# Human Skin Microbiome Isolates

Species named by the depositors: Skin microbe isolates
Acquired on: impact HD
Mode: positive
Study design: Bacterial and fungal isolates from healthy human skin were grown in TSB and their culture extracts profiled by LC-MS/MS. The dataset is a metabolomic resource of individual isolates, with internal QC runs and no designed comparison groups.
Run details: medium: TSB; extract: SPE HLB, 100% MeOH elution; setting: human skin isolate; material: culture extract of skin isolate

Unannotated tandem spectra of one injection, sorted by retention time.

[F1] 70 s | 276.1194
84.0077	10
91.0194	4
117.0376	4
120.0503	100
121.0541	4
130.9728	4
148.9847	4
175.0641	6
186.0702	10
191.0636	6
218.0890	4
231.0940	21
232.0971	5
259.1302	4

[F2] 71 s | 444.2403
70.0264	16
86.0602	10
130.0215	14
133.0311	6
147.0499	42
148.0547	5
173.1048	29
185.1431	5
211.1246	5
213.0662	12
227.0825	14
230.0943	38
244.1113	100
245.1162	10

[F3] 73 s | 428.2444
70.0258	12
84.0080	5
86.0613	9
130.0196	19
147.0505	71
148.0493	5
157.1078	20
164.9608	7
166.9543	4
227.0818	6
239.0063	4
244.1126	100
245.1149	16
316.1080	4

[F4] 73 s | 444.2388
70.0258	20
86.0605	11
130.0202	9
147.0497	81
148.0515	8
169.1093	10
173.1046	40
185.1429	5
197.1114	7
227.0857	10
230.0972	31
244.1123	100
245.1164	17
332.0799	6

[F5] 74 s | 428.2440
70.0261	9
86.0606	7
129.0743	4
130.0218	17
130.9724	5
147.0495	67
148.9820	4
157.1078	17
164.9609	6
227.0860	9
239.0013	4
244.1114	100
245.1151	17
246.1135	4

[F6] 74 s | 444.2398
70.0261	18
86.0612	8
130.0192	14
147.0496	52
148.0544	6
169.1075	7
173.1042	27
197.1084	5
227.0854	13
230.0956	21
244.1119	100
245.1136	20
314.0779	5
332.0800	6

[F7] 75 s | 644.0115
244.1187	7
272.1209	5
332.0803	6
583.3114	25
584.3264	9
622.0364	14
644.0103	100

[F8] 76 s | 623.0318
289.9298	6
331.9427	12
351.9499	10
393.9628	23
413.9693	11
415.9656	14
455.9831	19
457.9795	5
475.9893	20
477.9841	37
540.0033	100
541.0048	10
558.0145	31
623.0310	92

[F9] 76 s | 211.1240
70.0265	33
86.0607	28
98.0261	15
104.9805	15
114.0593	34
122.9927	28
134.9960	9
137.0433	10
138.0994	51
153.0384	12
154.0474	100
155.1296	31
183.1276	40
211.1250	61

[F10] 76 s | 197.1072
70.0264	30
72.0427	12
98.0257	24
100.0409	11
120.0499	11
124.0819	35
124.9892	12
132.9285	13
141.1110	12
150.9419	9
153.0392	18
154.0473	100
169.1092	39
197.1062	30

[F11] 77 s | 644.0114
229.1328	5
255.0905	5
264.1152	5
272.1218	6
298.1042	8
314.0639	5
332.0815	19
364.0817	5
453.2035	6
470.2308	6
583.3232	14
584.3287	7
622.0241	5
644.0101	100

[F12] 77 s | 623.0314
289.9290	7
331.9427	11
351.9503	7
393.9632	20
413.9687	13
415.9657	12
455.9822	18
457.9781	5
475.9893	19
477.9848	35
540.0037	100
541.0062	9
558.0151	32
623.0312	98
